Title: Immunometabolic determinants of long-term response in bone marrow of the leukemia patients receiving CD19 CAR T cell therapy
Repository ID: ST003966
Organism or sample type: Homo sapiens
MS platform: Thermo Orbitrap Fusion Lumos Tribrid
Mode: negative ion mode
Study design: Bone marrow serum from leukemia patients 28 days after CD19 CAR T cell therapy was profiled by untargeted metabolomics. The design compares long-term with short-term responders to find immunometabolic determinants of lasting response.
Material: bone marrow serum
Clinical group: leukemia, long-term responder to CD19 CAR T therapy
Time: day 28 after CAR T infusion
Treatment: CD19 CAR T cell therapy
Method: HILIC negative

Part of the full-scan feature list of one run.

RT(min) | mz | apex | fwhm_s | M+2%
5.54 | 186.0561 | 2.6e5 | 5 | -
5.55 | 524.2787 | 1.3e6 | 2 | -
5.56 | 73.0296 | 1.1e6 | 2 | -
5.56 | 502.2937 | 2.9e5 | 2 | -
5.56 | 160.9356 | 1.5e5 | 16 | -
5.56 | 482.3159 | 1.1e5 | 2 | -
5.58 | 165.0921 | 1.5e5 | 8 | -
5.58 | 558.2777 | 8.9e4 | 3 | -
5.58 | 204.0666 | 8.9e4 | 3 | -
5.59 | 583.2572 | 1.6e5 | 4 | -
5.59 | 343.1399 | 7.8e4 | 3 | -
5.60 | 474.2630 | 1.3e5 | 3 | -
5.62 | 105.0442 | 1.9e5 | 10 | -
5.62 | 438.2991 | 9.1e4 | 2 | -
5.63 | 216.0335 | 9.0e5 | 5 | 4
5.63 | 281.0878 | 2.6e5 | 11 | -
5.63 | 388.1728 | 1.1e5 | 4 | -
5.64 | 433.2811 | 1.1e5 | 3 | -
5.64 | 270.0049 | 8.5e4 | 12 | -
5.64 | 229.0693 | 1.1e6 | 6 | -
5.65 | 104.0433 | 1.4e6 | 10 | -
5.65 | 215.0731 | 3.4e5 | 6 | -
5.65 | 403.1036 | 2.8e5 | 3 | -
5.65 | 185.9626 | 2.1e5 | 13 | -
5.65 | 305.0127 | 1.2e5 | 16 | -
5.65 | 214.0769 | 9.8e4 | 6 | -
5.65 | 268.6386 | 9.4e4 | 2 | -
5.66 | 570.3420 | 2.7e5 | 4 | -
5.66 | 435.2520 | 2.4e5 | 3 | -
5.66 | 369.1557 | 1.8e5 | 3 | -
5.66 | 241.0749 | 1.6e5 | 14 | -
5.66 | 496.3049 | 9.6e4 | 4 | -
5.66 | 245.0931 | 9.4e4 | 3 | -
5.66 | 160.9987 | 9.0e4 | 8 | -
5.67 | 581.2415 | 2.1e5 | 3 | -
5.67 | 261.0292 | 1.2e5 | 14 | -
5.67 | 129.0364 | 8.7e4 | 11 | -
5.68 | 441.1770 | 9.1e5 | 2 | -
5.68 | 433.2364 | 6.0e5 | 3 | -
5.68 | 514.2848 | 2.3e5 | 3 | -
5.68 | 415.1801 | 2.2e5 | 2 | -
5.68 | 558.2750 | 2.2e5 | 2 | -
5.68 | 514.2112 | 1.7e5 | 3 | -
5.68 | 277.0053 | 1.6e5 | 11 | -
5.68 | 429.1955 | 1.5e5 | 2 | -
5.68 | 181.0003 | 1.5e5 | 16 | -
5.68 | 213.0380 | 9.5e4 | 13 | -
5.68 | 146.9659 | 7.9e4 | 10 | -
5.69 | 510.2535 | 1.0e6 | 3 | -
5.69 | 497.2762 | 5.9e5 | 3 | -
5.69 | 349.1294 | 2.8e5 | 8 | -
5.69 | 134.8946 | 1.6e5 | 15 | -
5.69 | 532.2357 | 1.1e5 | 3 | -
5.70 | 305.1606 | 2.9e5 | 2 | -
5.70 | 194.9059 | 2.8e5 | 11 | -
5.70 | 409.2365 | 2.6e5 | 3 | -
5.70 | 196.0557 | 1.7e5 | 5 | -
5.70 | 272.8832 | 1.7e5 | 8 | -
5.70 | 309.0454 | 1.3e5 | 6 | -
5.70 | 499.2193 | 9.8e4 | 3 | -
5.70 | 295.6246 | 9.6e4 | 2 | -
5.70 | 255.6207 | 9.1e4 | 2 | -
5.71 | 224.0789 | 9.6e5 | 5 | -
5.71 | 141.0921 | 2.2e5 | 3 | -
5.71 | 331.1765 | 9.1e4 | 2 | -
5.72 | 253.6152 | 2.2e5 | 3 | -
5.72 | 208.9346 | 1.3e5 | 9 | -
5.72 | 134.0611 | 3.6e5 | 3 | -
5.72 | 304.0803 | 2.1e5 | 6 | -
5.72 | 260.0541 | 2.0e5 | 3 | -
5.72 | 147.0663 | 1.8e5 | 12 | -
5.72 | 277.9762 | 1.7e5 | 3 | -
5.72 | 232.9247 | 1.7e5 | 12 | -
5.72 | 427.1800 | 1.6e5 | 2 | -
5.72 | 263.0286 | 1.4e5 | 4 | -
5.72 | 347.0104 | 1.2e5 | 3 | -
5.72 | 352.0163 | 9.6e4 | 3 | -
5.72 | 379.0912 | 8.6e4 | 2 | -
5.72 | 235.9536 | 8.2e4 | 9 | -
5.73 | 498.2795 | 1.4e5 | 2 | -
5.73 | 161.0819 | 1.3e5 | 6 | -
5.74 | 506.3490 | 1.5e5 | 2 | -
5.75 | 499.2915 | 1.6e5 | 3 | -
5.75 | 313.1195 | 1.2e5 | 3 | -
5.75 | 435.2518 | 7.9e4 | 4 | -
5.76 | 507.2239 | 4.1e5 | 2 | -
5.76 | 172.9579 | 3.1e5 | 9 | -
5.76 | 154.9474 | 1.1e5 | 8 | -
5.77 | 269.1506 | 5.7e5 | 3 | -
5.77 | 514.2843 | 1.3e5 | 3 | -
5.77 | 193.0619 | 1.2e5 | 3 | -
5.77 | 142.9986 | 1.1e5 | 20 | -
5.78 | 310.1872 | 5.3e5 | 3 | -
5.78 | 185.0431 | 5.1e5 | 15 | -
5.78 | 328.1622 | 5.0e5 | 3 | -
5.78 | 217.0030 | 4.8e5 | 12 | -
5.78 | 281.0878 | 2.6e5 | 4 | -
5.78 | 154.0371 | 2.3e5 | 7 | -
5.78 | 196.9943 | 2.1e5 | 6 | -
5.78 | 295.1146 | 1.7e5 | 3 | -
5.78 | 302.0417 | 1.6e5 | 6 | -
5.78 | 111.0312 | 1.5e5 | 8 | -
5.78 | 269.1355 | 1.4e5 | 3 | -
5.78 | 134.0472 | 8.8e4 | 5 | -
5.78 | 221.0307 | 8.7e4 | 5 | -
5.78 | 294.1558 | 8.6e4 | 3 | -
5.79 | 73.0294 | 8.1e5 | 15 | -
5.79 | 266.1609 | 2.6e5 | 3 | -
5.79 | 123.0200 | 2.2e5 | 12 | -
5.79 | 215.0095 | 1.2e5 | 6 | -
5.80 | 188.0353 | 2.9e5 | 3 | -
5.80 | 144.0455 | 2.4e5 | 5 | -
5.80 | 190.0543 | 1.6e5 | 4 | -
5.80 | 188.0177 | 1.4e5 | 5 | -
5.80 | 465.2497 | 9.6e4 | 3 | -
5.80 | 287.6118 | 8.5e4 | 2 | -
5.80 | 242.1164 | 7.8e4 | 3 | -
5.81 | 208.9346 | 3.7e5 | 2 | -
5.81 | 166.0179 | 2.6e5 | 11 | -
5.81 | 210.9315 | 1.5e5 | 2 | -
5.81 | 160.9987 | 1.2e5 | 2 | -
5.81 | 492.3336 | 1.2e5 | 3 | -
5.81 | 185.9626 | 1.1e5 | 4 | -
5.82 | 146.9659 | 1.6e5 | 2 | -
5.82 | 320.1271 | 1.1e5 | 3 | -
5.83 | 117.9286 | 3.4e5 | 5 | -
5.83 | 313.2386 | 2.6e5 | 3 | -
5.83 | 239.0093 | 1.6e5 | 2 | -
5.83 | 119.9469 | 1.5e5 | 3 | -
5.83 | 236.9528 | 1.1e5 | 3 | -
5.83 | 118.9269 | 7.9e4 | 5 | -
5.84 | 195.8110 | 1.4e6 | 3 | -
5.84 | 199.8050 | 7.8e5 | 3 | -
5.84 | 263.9498 | 7.2e5 | 3 | 36
5.84 | 194.9059 | 2.9e5 | 6 | -
5.84 | 170.8332 | 2.4e5 | 4 | -
5.84 | 223.0289 | 2.1e5 | 3 | -
5.84 | 79.9573 | 1.7e5 | 4 | -
5.84 | 173.0042 | 1.7e5 | 6 | -
5.84 | 299.1864 | 9.3e4 | 3 | -
5.84 | 371.1049 | 9.3e4 | 4 | -
5.84 | 228.9934 | 9.2e4 | 4 | -
5.84 | 174.0458 | 8.5e4 | 4 | -
5.84 | 229.0411 | 8.4e4 | 3 | -
5.84 | 182.9500 | 8.2e4 | 3 | -
5.85 | 176.0387 | 1.3e6 | 2 | -
5.85 | 94.9251 | 1.0e6 | 3 | -
5.85 | 132.9002 | 8.8e5 | 4 | -
5.85 | 391.0420 | 7.1e5 | 2 | -
5.85 | 511.2553 | 6.6e5 | 2 | -
5.85 | 153.8686 | 5.7e5 | 4 | -
5.85 | 514.3026 | 5.3e5 | 4 | -
5.85 | 191.0198 | 3.6e5 | 4 | -
5.85 | 239.9054 | 3.6e5 | 3 | -
5.85 | 155.8657 | 3.5e5 | 4 | -
5.85 | 226.9964 | 3.4e5 | 4 | -
5.85 | 213.0171 | 3.3e5 | 3 | -
5.85 | 163.0401 | 3.2e5 | 3 | -
5.85 | 146.8667 | 3.1e5 | 3 | -
5.85 | 501.3074 | 2.9e5 | 2 | -
5.85 | 227.0441 | 2.8e5 | 3 | -
5.85 | 144.8697 | 2.8e5 | 3 | -
5.85 | 349.1294 | 2.5e5 | 4 | -
5.85 | 162.8425 | 2.3e5 | 3 | -
5.85 | 157.0367 | 2.2e5 | 4 | -
5.85 | 241.9025 | 2.2e5 | 3 | -
5.85 | 164.8393 | 2.0e5 | 3 | -
5.85 | 225.0260 | 1.9e5 | 3 | -
5.85 | 168.8362 | 1.7e5 | 3 | -
5.85 | 321.1710 | 1.7e5 | 3 | -
5.85 | 138.8900 | 1.7e5 | 4 | -
5.85 | 201.8020 | 1.6e5 | 3 | -
5.85 | 96.9221 | 1.6e5 | 3 | -
5.85 | 169.8340 | 1.6e5 | 4 | -
5.85 | 215.0327 | 1.6e5 | 4 | -
5.85 | 488.1930 | 1.6e5 | 2 | -
5.85 | 172.8305 | 1.5e5 | 3 | -
5.85 | 167.8367 | 1.4e5 | 4 | -
5.85 | 195.0449 | 1.4e5 | 3 | -
5.85 | 329.1526 | 1.3e5 | 3 | -
5.85 | 516.3179 | 1.2e5 | 3 | -
5.85 | 199.0378 | 1.2e5 | 3 | -
5.85 | 108.9019 | 1.2e5 | 3 | -
5.85 | 166.8355 | 1.2e5 | 3 | -
5.85 | 493.2447 | 1.2e5 | 2 | -
5.85 | 217.0277 | 1.1e5 | 3 | -
5.85 | 200.0331 | 1.0e5 | 4 | -
5.85 | 225.1133 | 1.0e5 | 4 | -
5.85 | 225.0517 | 9.5e4 | 3 | -
5.85 | 201.0263 | 9.2e4 | 4 | -
5.85 | 215.0143 | 9.2e4 | 4 | -
5.85 | 200.0424 | 8.9e4 | 4 | -
5.85 | 192.0302 | 8.8e4 | 7 | -
5.85 | 267.1350 | 8.4e4 | 2 | -
5.85 | 171.8315 | 8.3e4 | 5 | -
5.85 | 158.0207 | 8.2e4 | 4 | -
5.85 | 357.1834 | 8.2e4 | 3 | -
5.85 | 271.1552 | 8.2e4 | 3 | -
5.85 | 152.8837 | 7.8e4 | 2 | -
5.86 | 243.0775 | 3.6e5 | 2 | -
5.86 | 465.2498 | 3.0e5 | 2 | -
5.86 | 128.9992 | 2.8e5 | 4 | -
5.86 | 267.0735 | 2.3e5 | 4 | -
5.86 | 328.1622 | 2.3e5 | 4 | -
5.86 | 160.9356 | 2.3e5 | 4 | -
5.86 | 444.2759 | 2.2e5 | 4 | -
5.86 | 211.0013 | 2.0e5 | 2 | -
5.86 | 261.8924 | 1.9e5 | 4 | -
5.86 | 130.9962 | 1.9e5 | 4 | -
5.86 | 263.8894 | 1.2e5 | 4 | -
5.86 | 327.1545 | 1.2e5 | 3 | -
5.86 | 148.8637 | 8.0e4 | 3 | -
5.87 | 257.8192 | 9.1e5 | 5 | -
5.87 | 255.8222 | 9.0e5 | 5 | -
5.87 | 259.8162 | 2.8e5 | 5 | -
5.87 | 219.8454 | 1.4e5 | 5 | -
5.87 | 221.8425 | 9.8e4 | 5 | -
5.87 | 507.2233 | 8.4e4 | 2 | -
5.88 | 288.6196 | 2.6e5 | 3 | -
5.88 | 505.2085 | 1.3e5 | 2 | -
5.88 | 116.0099 | 1.1e5 | 8 | -
5.88 | 317.1606 | 9.0e4 | 2 | -
5.88 | 158.0823 | 2.3e5 | 3 | -
5.88 | 255.1351 | 1.5e5 | 3 | -
5.88 | 454.1876 | 1.3e5 | 3 | -
5.89 | 166.1324 | 4.9e5 | 3 | -
5.89 | 208.9346 | 9.5e4 | 5 | -
5.89 | 151.0071 | 8.2e4 | 5 | -
5.92 | 139.9845 | 2.5e5 | 7 | -
5.95 | 112.9859 | 1.2e6 | 2 | -
5.96 | 116.9287 | 5.7e5 | 2 | -
5.97 | 170.0823 | 1.2e6 | 3 | -
5.97 | 70.9460 | 5.1e5 | 3 | -
5.98 | 497.2761 | 7.3e5 | 3 | 5
5.98 | 477.1043 | 3.8e5 | 2 | -
5.98 | 265.1115 | 1.5e5 | 2 | -
5.98 | 475.2917 | 1.2e5 | 3 | -
6.00 | 142.9729 | 3.1e5 | 16 | -
6.00 | 140.9758 | 3.1e5 | 16 | -
6.00 | 193.9791 | 1.6e5 | 16 | -
6.01 | 70.9460 | 6.0e5 | 7 | -
6.01 | 87.9726 | 3.7e5 | 14 | -
6.01 | 195.9761 | 2.1e5 | 15 | -
6.01 | 144.9699 | 1.1e5 | 16 | -
6.01 | 74.9401 | 1.0e5 | 13 | -
6.01 | 197.9732 | 1.0e5 | 15 | -
6.02 | 72.9431 | 5.2e5 | 12 | -
6.02 | 125.9463 | 1.2e5 | 15 | -
6.02 | 123.9493 | 1.1e5 | 16 | -
6.02 | 108.9198 | 8.3e4 | 15 | -
6.04 | 89.9696 | 2.6e5 | 15 | -
6.06 | 473.2761 | 3.3e5 | 3 | -
6.07 | 75.0089 | 6.4e5 | 2 | -
6.07 | 121.0444 | 5.3e5 | 6 | -
6.07 | 72.9431 | 4.1e5 | 8 | -
6.07 | 121.0777 | 1.5e5 | 14 | -
6.08 | 151.0708 | 3.1e5 | 18 | -
6.08 | 132.8679 | 1.9e5 | 13 | -
6.08 | 156.9123 | 1.7e5 | 11 | -
6.08 | 134.8655 | 1.4e5 | 9 | -
6.09 | 241.1195 | 1.5e5 | 3 | -
6.09 | 160.8421 | 5.2e5 | 9 | 92
6.09 | 194.9059 | 3.4e5 | 3 | -
6.09 | 159.9392 | 2.5e5 | 14 | -
6.09 | 260.0634 | 2.4e5 | 3 | -
6.09 | 462.1775 | 2.0e5 | 3 | -
6.09 | 208.9346 | 1.7e5 | 4 | -
6.09 | 345.1015 | 1.6e5 | 3 | -
6.09 | 112.9893 | 1.4e5 | 18 | -
6.09 | 164.8362 | 1.1e5 | 7 | -
6.09 | 210.9309 | 1.1e5 | 3 | -
6.09 | 258.9919 | 8.6e4 | 4 | -
6.09 | 156.9446 | 8.5e4 | 15 | -
6.10 | 129.0557 | 8.0e5 | 18 | -
6.10 | 299.0805 | 7.0e5 | 3 | 34
6.10 | 521.1340 | 5.4e5 | 3 | -
6.10 | 363.0292 | 4.8e5 | 3 | -
6.10 | 127.0513 | 3.2e5 | 3 | -
6.10 | 206.0953 | 2.8e5 | 3 | -
6.10 | 222.0772 | 2.7e5 | 2 | -
6.10 | 245.0931 | 1.9e5 | 3 | -
6.10 | 128.0353 | 1.8e5 | 3 | -
6.10 | 162.9824 | 1.2e5 | 11 | -
6.10 | 208.0924 | 9.6e4 | 3 | -
6.10 | 109.0407 | 8.5e4 | 14 | -
6.11 | 103.0401 | 1.4e6 | 15 | -
6.11 | 471.2604 | 6.7e5 | 3 | -
6.11 | 515.2866 | 4.5e5 | 3 | -
6.11 | 326.0995 | 1.4e5 | 3 | -
6.11 | 230.9969 | 1.3e5 | 7 | -
6.11 | 152.1168 | 1.2e5 | 13 | -
6.11 | 223.0822 | 9.0e4 | 14 | -
6.12 | 477.1043 | 5.1e5 | 3 | -
6.12 | 619.2901 | 4.3e5 | 3 | -
6.12 | 170.1187 | 2.5e5 | 5 | -
6.12 | 621.3047 | 1.4e5 | 2 | -
6.12 | 113.9943 | 1.3e5 | 12 | -
6.12 | 599.3208 | 1.2e5 | 3 | -
6.12 | 131.0350 | 1.2e5 | 9 | -
6.14 | 128.9992 | 8.9e5 | 4 | -
6.14 | 223.0289 | 7.0e5 | 3 | -
6.14 | 225.0260 | 6.7e5 | 3 | -
6.14 | 130.9963 | 5.9e5 | 4 | -
6.14 | 319.0581 | 3.7e5 | 3 | -
6.14 | 112.9878 | 3.3e5 | 13 | -
6.14 | 227.0231 | 2.2e5 | 3 | -
6.14 | 408.1667 | 1.4e5 | 5 | -
6.14 | 116.0099 | 1.4e5 | 14 | -
6.14 | 317.0587 | 1.1e5 | 2 | -
6.14 | 426.1773 | 9.6e4 | 5 | -
6.14 | 132.9933 | 8.4e4 | 4 | -
6.14 | 277.1445 | 8.3e4 | 16 | -
6.14 | 256.8221 | 8.0e4 | 7 | -
6.15 | 497.2762 | 9.1e5 | 2 | -
6.15 | 113.0244 | 3.2e5 | 3 | -
6.15 | 175.0248 | 2.7e5 | 3 | -
6.15 | 181.0004 | 2.5e5 | 13 | -
6.15 | 107.0502 | 2.0e5 | 2 | -
6.15 | 459.2606 | 1.6e5 | 10 | -
6.15 | 597.3053 | 1.4e5 | 3 | -
6.15 | 521.2758 | 1.2e5 | 3 | -
6.15 | 259.1551 | 1.0e5 | 4 | -
6.15 | 167.0462 | 1.0e5 | 2 | -
6.15 | 96.9697 | 9.5e4 | 14 | -
6.15 | 129.9945 | 8.9e4 | 9 | -
6.16 | 194.0459 | 5.3e5 | 2 | -
6.16 | 314.0818 | 1.5e5 | 3 | -
6.16 | 224.0565 | 1.4e5 | 3 | -
6.16 | 244.1091 | 9.3e4 | 4 | -
6.16 | 350.0585 | 7.8e4 | 3 | -
6.17 | 92.9282 | 1.3e6 | 2 | -
6.17 | 255.8223 | 1.1e6 | 8 | -
6.17 | 257.8192 | 1.1e6 | 22 | -
6.17 | 259.8162 | 3.5e5 | 22 | -
6.17 | 475.2917 | 2.3e5 | 3 | -
6.17 | 350.0883 | 2.0e5 | 9 | -
6.17 | 219.8454 | 1.6e5 | 8 | -
6.17 | 219.0775 | 8.5e4 | 14 | -
6.18 | 447.2604 | 5.9e5 | 2 | -
6.18 | 595.2901 | 3.5e5 | 3 | -
6.18 | 321.1556 | 1.8e5 | 7 | -
6.18 | 171.1139 | 1.6e5 | 3 | -
6.18 | 160.9356 | 1.5e5 | 13 | -
6.18 | 519.2602 | 1.1e5 | 3 | -
6.18 | 345.2284 | 8.9e4 | 3 | -
6.18 | 363.0292 | 4.8e5 | 2 | -
6.18 | 299.0805 | 3.8e5 | 3 | -
6.18 | 127.0513 | 2.3e5 | 3 | -
6.18 | 326.0997 | 1.4e5 | 3 | -
6.18 | 125.8999 | 9.5e4 | 13 | -
6.18 | 218.0935 | 8.5e4 | 12 | -
6.19 | 119.0350 | 3.4e5 | 15 | -
6.19 | 250.0391 | 1.4e5 | 3 | -
6.19 | 134.9042 | 1.1e5 | 12 | -
6.19 | 282.9912 | 8.9e4 | 3 | -
6.19 | 280.9932 | 7.8e4 | 3 | -
6.20 | 543.2978 | 5.8e5 | 2 | 31
6.20 | 521.1339 | 5.1e5 | 3 | -
6.20 | 269.0545 | 4.5e5 | 4 | -
6.20 | 507.3210 | 3.0e5 | 2 | -
6.20 | 493.3054 | 2.8e5 | 3 | -
6.20 | 517.2447 | 2.6e5 | 3 | -
6.20 | 123.9020 | 2.3e5 | 14 | -
6.20 | 179.0382 | 1.5e5 | 13 | -
6.20 | 271.0516 | 1.4e5 | 4 | -
6.20 | 565.2803 | 1.2e5 | 2 | -
6.20 | 122.9853 | 1.1e5 | 2 | -
6.20 | 78.9590 | 9.2e4 | 3 | -
6.20 | 233.0779 | 9.1e4 | 4 | -
6.20 | 123.0200 | 8.4e4 | 14 | -
6.20 | 339.2000 | 8.2e4 | 16 | -
6.20 | 297.1531 | 7.9e4 | 12 | -
6.20 | 231.9921 | 7.8e4 | 5 | -
6.21 | 137.8917 | 1.3e6 | 14 | -
6.21 | 300.0396 | 5.7e5 | 12 | 5
6.21 | 239.9055 | 3.7e5 | 10 | -
6.21 | 157.0367 | 2.1e5 | 12 | -
6.21 | 226.9964 | 1.9e5 | 14 | -
6.21 | 311.1688 | 1.8e5 | 14 | -
6.21 | 144.1030 | 1.7e5 | 5 | -
6.21 | 611.3812 | 1.6e5 | 7 | -
6.21 | 221.1547 | 1.6e5 | 13 | -
6.21 | 220.9710 | 1.4e5 | 12 | -
6.21 | 213.1132 | 1.3e5 | 6 | -
6.21 | 294.1793 | 1.3e5 | 14 | -
6.21 | 371.1048 | 1.2e5 | 11 | -
6.21 | 273.1708 | 1.2e5 | 9 | -
6.21 | 213.0171 | 1.0e5 | 12 | -
6.21 | 139.0069 | 1.0e5 | 3 | -
6.21 | 247.1552 | 9.6e4 | 3 | -
6.21 | 135.8992 | 8.7e4 | 14 | -
6.21 | 227.1290 | 7.8e4 | 11 | -
6.22 | 151.0612 | 3.2e5 | 6 | -
6.22 | 173.0042 | 2.4e5 | 9 | -
6.22 | 168.8363 | 2.1e5 | 9 | -
6.22 | 175.0013 | 1.1e5 | 8 | -
6.22 | 347.1630 | 1.0e5 | 4 | -
6.22 | 307.0858 | 9.8e4 | 2 | -
6.22 | 466.2579 | 8.5e4 | 5 | -
6.23 | 146.8667 | 3.4e5 | 13 | -
